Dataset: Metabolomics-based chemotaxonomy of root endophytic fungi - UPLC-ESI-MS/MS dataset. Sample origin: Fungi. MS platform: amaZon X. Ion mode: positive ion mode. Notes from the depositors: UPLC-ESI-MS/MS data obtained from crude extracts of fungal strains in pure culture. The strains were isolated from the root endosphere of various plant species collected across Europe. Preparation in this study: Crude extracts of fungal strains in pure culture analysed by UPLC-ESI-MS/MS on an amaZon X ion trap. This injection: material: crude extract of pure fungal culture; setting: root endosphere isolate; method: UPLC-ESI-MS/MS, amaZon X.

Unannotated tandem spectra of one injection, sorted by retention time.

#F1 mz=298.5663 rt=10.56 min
295.8341 8
280.2562 18
279.2314 100
228.0847 9
211.2402 5
184.1438 12
157.0840 11
145.1157 8
135.1155 5
107.1324 6

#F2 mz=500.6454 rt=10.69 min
485.2756 22
484.3844 9
483.3958 33
482.3360 100
359.1133 2
236.1115 6

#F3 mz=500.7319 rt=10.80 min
485.2775 15
484.3162 8
483.3705 34
482.3719 100
481.3438 3
236.1267 6

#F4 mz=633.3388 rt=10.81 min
617.2291 8
614.1652 3
587.3033 3
586.0021 3
427.0528 4
321.0705 7
271.0340 10
270.0882 19
269.0211 100
241.0922 17

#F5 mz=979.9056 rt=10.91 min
962.2109 4
961.3040 7
806.1774 47
805.2209 100
787.1533 5
777.2048 7
617.2726 5
512.2827 4
468.0178 7
338.2003 12

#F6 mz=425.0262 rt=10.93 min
408.2398 31
407.2773 65
406.2852 36
405.2285 100
365.2013 20
353.1783 29
307.1830 21
285.1143 57
269.1208 50
267.1676 20

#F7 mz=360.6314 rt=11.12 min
341.2673 10
327.1967 5
269.3001 18
268.3046 100

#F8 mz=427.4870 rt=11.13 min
410.2869 28
409.2692 100
391.2177 21
366.1766 39
339.2277 16
311.3146 28
303.1504 25
285.1912 32
267.2105 17
173.1414 12

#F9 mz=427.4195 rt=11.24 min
410.3170 25
409.2554 100
408.2820 45
407.2484 39
391.2874 39
311.3384 27
303.2123 22
285.1504 19
269.1565 18
267.1276 19

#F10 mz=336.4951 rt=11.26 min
320.2900 18
319.2711 100
302.2909 15
301.2682 64
254.2730 6
235.1960 4
221.1555 6
217.1532 4
175.1245 5
161.1927 4

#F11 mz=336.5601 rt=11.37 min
320.3336 13
319.2736 100
317.2760 6
302.2330 5
301.2986 83
240.1438 8
231.1400 5
198.1286 9
191.1832 5
161.1378 6

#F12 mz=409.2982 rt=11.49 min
392.2677 31
391.2249 100
378.1248 53
336.1793 18
335.1370 59
334.1178 86
321.1531 36
309.1742 19
268.1363 18
267.1650 56

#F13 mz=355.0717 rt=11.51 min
337.2487 77
336.2412 100
335.1926 9
265.2807 9
263.2473 40
245.1900 46
189.0686 7
165.1863 11
149.1809 7
123.1020 6

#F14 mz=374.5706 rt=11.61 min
356.2778 100
329.1449 55
328.0844 75
318.0760 85
309.2090 76
305.0530 86
249.0052 60
209.0782 59
207.0620 57
197.1889 73

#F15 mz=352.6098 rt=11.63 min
336.2612 24
335.2785 100
334.2687 4
317.3163 11
299.1890 4
289.2070 2
235.1527 2
226.1845 2
151.1569 3
123.1344 2

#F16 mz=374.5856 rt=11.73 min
328.1045 15
318.0519 21
291.1007 19
277.1658 27
274.0587 21
251.1387 66
249.1262 100
235.0984 24
223.0667 17
195.0820 18

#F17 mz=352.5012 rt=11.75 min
336.2451 10
335.2469 100
334.2312 7
333.3596 3
318.2153 2
317.2352 12
299.2549 6
209.1574 3
187.1757 2
173.0907 3

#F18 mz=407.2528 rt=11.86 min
389.2862 29
319.2003 26
309.1893 33
307.1609 33
289.1927 24
268.1599 39
267.1605 100
265.1653 19
263.1688 17
213.1528 26

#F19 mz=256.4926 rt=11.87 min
237.2184 7
214.1067 13
200.1750 16
172.1903 18
158.2064 13
144.1516 20
135.1352 5
125.0958 9
111.0700 8
102.1360 100

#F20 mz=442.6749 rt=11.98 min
425.3514 10
424.4000 11
407.2614 2
381.1504 2
301.3092 5
300.2907 42
282.2651 11
265.1948 3
187.1420 12
186.1945 100

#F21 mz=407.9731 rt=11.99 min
391.2265 4
390.1951 3
365.2233 6
320.1519 3
307.1743 2
269.1233 28
268.1191 100
267.1543 19
253.1426 2
195.0860 4

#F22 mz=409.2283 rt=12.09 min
392.2556 7
391.2282 20
285.1790 7
270.1652 22
269.1666 100
268.1366 65
267.1731 17
251.1424 13
212.1570 13
211.1732 46

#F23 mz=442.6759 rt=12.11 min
425.2461 31
424.3908 27
423.2464 8
319.0942 27
310.0651 16
301.2730 10
300.3217 28
282.2581 16
187.1503 7
186.2021 100

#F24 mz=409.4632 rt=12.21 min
391.2566 21
321.1666 8
270.1332 19
269.1556 100
268.2183 13
267.1143 14
253.1601 7
251.1971 15
212.1494 15
211.1139 65

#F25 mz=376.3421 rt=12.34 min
346.2571 20
335.0616 19
293.0620 28
264.2972 17
263.1730 24
251.1214 25
250.0953 74
249.1575 100
195.0526 16
157.0805 17

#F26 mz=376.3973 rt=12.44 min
346.3259 25
291.1559 14
277.1741 12
252.1336 13
251.1519 75
250.1516 38
249.1371 100
235.1599 21
223.1234 24
209.1332 17

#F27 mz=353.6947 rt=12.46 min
337.3066 23
336.3371 21
336.1058 25
335.2463 96
334.0941 100
332.0478 21
319.2375 24
317.1902 26
306.1756 20
295.2784 35

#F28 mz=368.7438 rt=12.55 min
349.1793 42
327.1780 65
324.3867 100
323.2717 50
301.0220 24
257.2805 29
219.9902 28
215.2731 19
187.1782 45
149.0533 22

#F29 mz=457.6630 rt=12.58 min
440.3329 23
439.3296 41
438.3323 75
413.2951 100
367.4407 20
366.4077 71
298.1652 18
284.1761 19
256.0972 16
242.1397 18

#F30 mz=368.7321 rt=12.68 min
351.2762 39
350.2620 100
326.1004 8
324.2854 11
269.0002 6
228.1407 59
215.1424 5
211.1750 7
193.1303 6
140.1804 6

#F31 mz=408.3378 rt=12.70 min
391.2618 15
381.2748 13
363.2443 14
362.2585 90
267.1069 24
266.1274 98
250.1549 100
249.1603 32
222.1334 27
221.1347 89

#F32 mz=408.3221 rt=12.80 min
381.2426 15
362.2649 93
334.2581 9
294.1422 22
266.1439 68
250.1437 100
249.1718 34
222.2059 16
221.1432 79
220.1895 27

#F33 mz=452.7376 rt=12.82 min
435.1054 13
433.2588 14
432.7437 14
432.2357 19
413.2184 76
411.2023 65
410.2498 28
325.1151 18
312.3768 100
309.1713 40

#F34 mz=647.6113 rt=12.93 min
630.1943 11
628.4813 9
628.2397 20
613.4929 14
612.4194 35
611.3616 100
603.2139 19
600.2728 7
591.1542 13
441.2812 33

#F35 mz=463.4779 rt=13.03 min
447.2765 29
446.2308 20
445.3164 20
419.3595 20
415.3042 25
407.2632 18
356.1841 21
355.1579 100
319.2007 38
194.0892 49

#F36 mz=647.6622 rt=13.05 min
629.3588 21
628.3176 20
612.3708 28
611.3683 100
601.4524 17
591.2849 50
442.2429 19
441.2169 68
385.1474 29
329.1721 16

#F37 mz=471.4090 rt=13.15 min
453.3190 11
452.2105 12
441.2822 12
435.2026 11
392.3508 20
391.2802 100
383.2054 14
351.2983 32
214.1667 10
142.9047 56

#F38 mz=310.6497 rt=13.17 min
294.2507 19
293.2603 94
276.2416 18
275.2744 100
205.1799 5
191.2112 7
177.1677 8
163.1584 14
149.1945 11
135.1705 13

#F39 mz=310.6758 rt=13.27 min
294.2496 16
293.2773 100
276.2426 19
275.2454 87
219.1722 7
163.1709 10
149.1432 21
139.1412 9
137.1313 9
135.1814 14

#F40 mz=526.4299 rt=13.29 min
509.2800 9
508.2426 19
480.2928 6
328.0307 6
327.1391 23
298.2698 9
284.2701 21
283.2388 100
270.2887 87
256.1983 8

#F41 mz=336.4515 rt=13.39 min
320.2635 16
319.2854 100
302.2632 17
301.2596 49
266.2236 6
240.1569 5
235.1879 5
221.2113 7
212.1578 5
135.1705 8

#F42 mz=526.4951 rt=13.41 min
509.3257 44
508.2452 16
507.3447 24
485.1133 14
480.2458 22
340.2513 15
327.1754 51
283.2429 88
271.2919 20
270.2720 100

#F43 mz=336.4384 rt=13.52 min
320.3011 9
319.3140 100
301.2471 93
250.9484 12
238.1347 14
235.0459 9
191.1176 10
184.2325 10
179.1393 13
125.1408 11

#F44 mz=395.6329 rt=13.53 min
378.2974 22
377.3051 83
325.2313 15
312.2079 20
311.2150 100
307.2264 14
293.2063 34
271.1678 11
269.1814 34
251.1840 24

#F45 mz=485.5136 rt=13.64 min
483.4554 100
467.2845 38
466.3864 40
448.3039 28
440.7425 28
399.1155 35
315.0635 62
311.2341 50
258.0221 29
255.1771 26

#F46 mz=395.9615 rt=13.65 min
378.2503 35
377.2716 99
325.1782 25
312.2188 31
311.2188 100
307.2040 21
293.2407 44
269.1895 51
253.1971 19
251.1259 25

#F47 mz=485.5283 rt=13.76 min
467.5425 68
466.3713 90
457.1202 69
443.1317 100
441.2744 57
440.3577 55
439.2289 64
423.1948 71
329.1177 75
305.1199 74

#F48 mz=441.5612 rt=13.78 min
424.3356 16
423.2221 100
422.3334 34
399.1042 22
395.0051 18
362.2557 19
285.2429 16
267.1584 22
253.2208 23
186.1600 22

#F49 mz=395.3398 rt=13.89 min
378.3484 19
377.2852 100
376.2572 31
335.1020 16
311.2244 90
307.2058 23
293.1488 42
269.1616 38
253.1940 19
251.0582 34

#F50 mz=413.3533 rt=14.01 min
395.2968 3
393.2408 5
303.1343 2
302.1424 13
301.0942 100
189.9795 4
188.9733 11
170.9851 8

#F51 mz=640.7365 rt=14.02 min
623.2509 17
621.2808 11
604.4210 7
603.3723 10
595.1876 10
312.2637 7
311.2482 7
284.2853 12
283.2572 100
255.1608 9

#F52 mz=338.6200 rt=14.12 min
322.2767 21
321.2893 100
304.3372 23
303.3018 100
240.2789 8
226.2227 8
205.1661 7
177.1715 7
163.1809 10
135.1753 9

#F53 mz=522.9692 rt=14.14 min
482.0940 2
407.3509 2
321.0956 2
313.2721 3
298.3356 100
297.2442 2

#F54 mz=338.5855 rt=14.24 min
322.2904 25
321.2792 84
304.3248 18
303.3030 100
191.1722 11
177.2289 13
163.1566 11
149.1140 13
135.1114 7
123.1338 7

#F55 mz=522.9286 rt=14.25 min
507.2936 9
506.3265 8
503.2018 7
481.1889 6
479.3360 7
477.3037 9
322.1483 9
299.3329 29
298.3417 100
271.2864 17

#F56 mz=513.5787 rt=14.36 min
511.4742 34
496.2788 53
495.2831 95
494.2308 38
479.4154 61
458.0656 94
327.1661 100
283.2491 86
256.2827 37
233.1573 37

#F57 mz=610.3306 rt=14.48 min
608.4524 6
593.2021 6
566.1771 6
357.0029 23
356.0145 39
355.0194 100
311.2878 3
297.2902 3
284.9478 10
268.9385 14

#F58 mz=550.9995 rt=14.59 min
549.3047 4
535.3739 22
531.4274 3
507.2780 3
505.2865 4
491.3725 3
483.2182 3
393.1107 4
298.3434 100
296.3305 3

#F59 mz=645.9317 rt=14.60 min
627.1141 9
601.4679 12
591.3831 10
567.3036 14
545.2234 9
535.2307 7
528.3713 15
527.3382 100
475.3464 7
441.3368 25

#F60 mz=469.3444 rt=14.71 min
451.7253 46
451.2375 100
440.2654 56
425.2242 39
420.2362 52
419.1827 40
407.2002 53
327.1966 42
283.1160 52
270.2790 41

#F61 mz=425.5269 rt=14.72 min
410.0728 31
409.3439 35
408.2788 89
407.2241 100
406.3722 26
381.2456 23
379.2427 30
325.2095 25
244.1544 29
186.0843 34

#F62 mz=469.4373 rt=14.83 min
467.3378 100
451.2731 74
433.2543 31
422.2883 17
339.0990 27
337.1298 33
329.1839 19
327.2451 17
299.2078 30
283.1555 38

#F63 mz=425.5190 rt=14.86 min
410.0455 24
408.2306 43
407.2776 100
379.1559 23
369.2597 21
366.1436 25
365.1292 29
301.1325 22
284.2304 34
244.2185 22

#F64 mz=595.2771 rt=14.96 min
593.4258 32
585.1765 4
577.4460 4
533.1970 3
315.2479 4
314.1829 15
313.1729 100
272.1904 5
271.1290 16
255.1680 35

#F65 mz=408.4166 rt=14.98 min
391.2087 25
390.2894 37
380.2401 32
367.2799 23
366.3409 95
364.3248 28
351.2658 27
350.2977 100
268.1482 28
226.1439 27

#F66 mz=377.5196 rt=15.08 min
307.1940 20
297.2219 13
294.1816 24
293.2018 100
283.2274 16
269.1984 11
253.1661 22
252.1517 13
251.1581 38
183.1630 11

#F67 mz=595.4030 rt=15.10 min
595.3995 9
593.4345 55
579.3314 6
578.4470 5
537.3767 5
423.2408 5
314.1706 21
313.1782 100
271.1284 25
255.1401 28

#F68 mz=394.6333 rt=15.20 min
324.2025 5
323.2612 54
322.2437 27
308.2497 2
283.1460 3
282.2410 12
252.1772 3
135.1542 21
134.1408 100
133.1243 3

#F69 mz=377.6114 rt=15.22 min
307.2009 22
297.2262 15
294.2018 20
293.2149 100
283.2418 17
269.2347 12
253.1615 27
252.1810 9
251.1822 35
183.1391 13

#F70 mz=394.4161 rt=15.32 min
375.1981 9
335.2241 17
323.2637 9
269.1877 49
268.1558 100
267.1516 26
251.1350 10
211.1673 8
199.1310 10
134.1508 10

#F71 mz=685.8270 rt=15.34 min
683.3839 100
682.2406 87
651.3354 49
641.2720 47
640.2836 41
517.3657 44
449.4905 74
341.3030 60
269.1471 58
241.0532 61

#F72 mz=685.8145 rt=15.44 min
684.3032 62
648.4598 39
640.2869 60
627.4287 56
625.4594 41
585.3828 81
375.7093 100
346.2720 45
320.0219 60
197.1781 45

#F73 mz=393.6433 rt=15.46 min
335.2040 15
323.2567 8
322.2222 19
309.2072 7
282.2203 8
269.1580 31
268.1277 100
267.1090 26
199.0992 7
134.0920 34

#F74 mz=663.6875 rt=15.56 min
609.3169 7
608.2793 31
607.2917 100
553.2304 6
552.2904 23
551.2950 53
549.2081 3
496.2022 6
495.2463 13

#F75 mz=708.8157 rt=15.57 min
665.3956 6
664.3438 49
663.3961 100
608.3029 10
607.3024 22
551.3101 2

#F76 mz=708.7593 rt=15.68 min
665.3569 4
664.3381 46
663.4159 100
608.3365 14
607.3278 27
551.3116 3

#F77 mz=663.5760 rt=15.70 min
661.4819 9
609.3215 3
608.2801 41
607.3171 100
552.2430 23
551.2891 60
549.2458 7
496.2021 5
495.2163 15
489.2869 6

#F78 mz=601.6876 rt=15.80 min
599.3817 2
583.4832 2
557.5247 2
529.2677 3
459.2938 11
457.2719 2
415.1636 2
351.0589 3
350.1328 18
349.1678 100

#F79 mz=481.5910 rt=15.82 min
478.2201 2
454.2748 2
453.2813 3
357.1654 5
356.2083 22
355.1875 100
341.1731 3
326.1640 5
325.1777 16
283.0101 2

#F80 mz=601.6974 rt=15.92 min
583.5752 8
545.4226 8
544.0939 10
471.3795 8
459.1684 10
458.1781 8
415.2664 19
350.1630 19
349.1194 100
283.2070 7

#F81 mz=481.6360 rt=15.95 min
466.2208 15
465.3001 88
463.2895 21
435.2966 39
356.2094 18
355.1397 97
325.2395 19
283.1610 100
239.1240 52
226.1521 15

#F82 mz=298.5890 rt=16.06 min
280.2426 46
279.0717 43
271.0842 48
256.9050 100
253.2219 53
242.2074 87
214.2092 77
199.2095 41
185.1422 44
177.1151 43

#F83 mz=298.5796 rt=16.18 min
281.1876 48
270.2751 58
261.1469 48
253.1725 90
252.8337 91
244.2407 62
239.0805 100
234.9905 79
149.0844 57
131.1467 53

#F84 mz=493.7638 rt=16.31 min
475.3091 3
474.9801 3
472.7836 3
449.2322 3
448.3528 3
383.2578 2
382.2098 17
381.2224 100
270.1997 3
269.1046 15

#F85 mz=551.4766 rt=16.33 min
549.3693 25
535.3005 12
534.1570 15
533.3234 24
532.3524 10
507.2329 31
485.2647 12
466.1774 20
465.2375 13
298.3696 100

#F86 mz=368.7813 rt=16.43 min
352.3655 12
336.6840 9
325.3858 9
324.3304 100
298.2405 11
284.3007 8
270.2057 9
215.0924 7
214.2082 9
123.1359 10

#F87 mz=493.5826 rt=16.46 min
476.3906 13
473.2989 13
472.3035 15
472.0593 16
449.2605 13
447.2343 54
435.1400 14
433.4013 13
381.1952 100
270.2862 22

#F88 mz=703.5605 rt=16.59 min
701.3831 100
692.5853 18
685.4060 17
685.1835 19
661.7241 20
659.3071 20
577.4230 22
569.3284 27
503.2200 32
419.0688 21

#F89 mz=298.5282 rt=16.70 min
285.1156 56
280.1630 72
279.1982 53
255.0277 77
253.2363 100
184.8657 74
176.0195 60
138.9090 52
121.1157 65
103.0577 66

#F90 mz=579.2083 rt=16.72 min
577.4401 100
576.3978 11
575.3682 35
574.3445 6
562.4576 10
561.3014 6
560.2804 11
535.1508 15
514.2830 6
405.2321 6

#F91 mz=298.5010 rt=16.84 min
279.0877 79
270.3383 65
270.0812 62
268.9908 80
263.8663 68
255.1875 69
254.2402 62
252.8907 100
251.2123 54
241.1155 80

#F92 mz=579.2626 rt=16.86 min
577.3788 100
575.3130 18
562.4843 14
560.3721 10
533.1797 10
469.1842 10
435.3136 10
405.2775 11
362.2247 10
297.1402 11

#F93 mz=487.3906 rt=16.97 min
485.3250 100
471.2715 49
469.2775 20
468.2942 20
443.1998 21
441.2121 26
429.3147 38
345.1871 18
315.1361 18
305.1375 58

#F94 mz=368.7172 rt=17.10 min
349.3999 3
325.3628 16
324.3228 100
323.2064 5
318.1472 3
298.9904 3
287.3002 3
261.2717 3
199.1597 4
159.0531 3

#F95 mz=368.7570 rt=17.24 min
354.0819 4
336.6944 4
325.3174 6
324.3272 100
312.2455 6
309.2390 7
270.1942 4
267.0231 4
238.9930 4
203.1151 4

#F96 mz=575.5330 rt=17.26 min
573.4009 41
559.2458 75
557.3943 21
557.1220 17
556.4584 21
533.2057 29
455.3062 17
425.1175 18
394.1307 25
393.1768 100

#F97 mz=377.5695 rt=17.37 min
307.2238 22
297.2187 18
294.1813 22
293.1873 100
283.2341 19
269.2110 9
253.1696 15
252.1196 9
251.1384 37
183.0724 10

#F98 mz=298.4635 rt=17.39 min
263.1155 44
256.1659 100
253.2427 67
252.8710 57
250.7666 57
245.2405 64
243.1468 44
242.1469 68
229.0842 58
199.9543 53

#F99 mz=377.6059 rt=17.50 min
335.2273 10
307.1565 27
297.2270 24
293.1646 100
283.1772 17
279.1472 14
253.1254 13
252.0939 11
251.1965 30
195.1295 11

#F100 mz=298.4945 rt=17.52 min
285.8655 45
280.2043 100
279.1489 87
255.7286 50
243.8656 47
239.2124 71
216.9703 99
198.9600 45
188.8973 51
185.9357 45

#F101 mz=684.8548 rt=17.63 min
667.6525 7
666.5759 16
640.3403 4
431.0116 19
430.0201 32
429.0335 100
358.9856 4
356.0243 9
355.0465 22
268.9678 4

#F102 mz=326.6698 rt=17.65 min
324.0128 62
310.1717 36
307.2286 48
305.3434 52
302.7550 50
301.8185 100
269.1943 35
253.0844 63
235.0058 55
232.8162 41

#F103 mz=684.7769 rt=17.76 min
667.6031 18
666.6160 46
431.0155 20
429.9992 44
429.0099 100
359.8812 6
358.9403 4
356.0431 6
355.0427 21
324.9775 5

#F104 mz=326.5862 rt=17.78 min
321.8365 12
310.2002 8
304.8232 17
304.3328 10
303.7870 20
282.0218 6
232.9633 6
215.1285 7
191.8799 9
186.2378 100

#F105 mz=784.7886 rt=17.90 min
775.8013 68
765.6168 51
765.3078 58
765.0337 52
763.9224 47
763.0823 51
739.2353 67
717.4991 51
522.3491 66
413.1673 100

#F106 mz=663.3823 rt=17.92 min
608.3109 50
607.7011 7
607.3116 100
552.2471 34
551.2454 54
549.2759 15
496.2124 9
495.2352 20
449.2308 10
336.1091 7

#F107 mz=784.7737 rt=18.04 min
782.4307 78
765.2595 86
764.1530 78
762.0891 76
749.8847 97
737.3531 98
727.3372 100
614.3978 75
563.3846 73
512.3420 79

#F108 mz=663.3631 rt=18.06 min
647.4274 12
608.2795 28
607.2751 100
552.2730 18
551.2280 58
549.2196 11
543.3464 14
496.2525 6
495.1837 18
336.1588 9

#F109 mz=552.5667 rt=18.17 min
523.4834 17
493.3324 15
492.7059 10
492.4154 9
473.9144 10
471.6597 12
455.2799 12
362.8931 15
361.8779 100
359.8859 12

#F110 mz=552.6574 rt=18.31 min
523.6774 15
523.4104 12
492.7705 16
492.0497 15
491.3986 12
491.0432 13
471.6519 13
362.8754 14
361.8740 100
359.8733 13

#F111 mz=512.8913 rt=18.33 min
505.2457 88
491.9571 95
491.1844 76
487.7008 100
486.3005 92
485.6835 90
484.7080 97
472.7036 95
471.7120 96
455.1912 75

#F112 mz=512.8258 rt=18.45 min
495.2293 64
493.0258 60
492.3666 52
492.0728 86
491.3917 64
491.0854 46
485.7311 100
484.7380 59
471.6699 53
455.2607 48

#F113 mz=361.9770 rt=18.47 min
343.0481 19
338.3872 16
317.8682 36
290.8330 21
289.8741 99
287.0591 19
261.9276 100
199.9987 87
172.0391 36
156.0138 22

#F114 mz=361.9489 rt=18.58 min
342.1468 20
337.8198 24
318.8853 19
317.9440 33
290.9025 28
289.8687 100
287.0515 27
261.9455 92
199.9886 66
172.0175 57

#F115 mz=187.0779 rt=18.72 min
163.9282 100
161.8006 18
156.9315 16
154.9533 30
145.9453 15
143.9632 46
142.9849 22
140.9706 65
135.8966 29
114.9478 36

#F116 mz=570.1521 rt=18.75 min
552.6863 38
532.1088 14
531.8431 16
530.9963 18
512.6896 100
510.6927 40
496.6033 28
495.7471 36
480.6666 16
361.8590 42

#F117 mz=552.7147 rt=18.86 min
523.5316 20
496.2114 9
492.2632 18
491.8477 10
491.5204 14
490.9582 11
472.4920 11
362.8356 13
361.8734 100
359.9324 9

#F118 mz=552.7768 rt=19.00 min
523.6455 27
493.0428 12
492.7613 17
492.2502 13
491.9143 14
491.3918 13
490.8917 13
472.1582 11
362.8817 16
361.8553 100
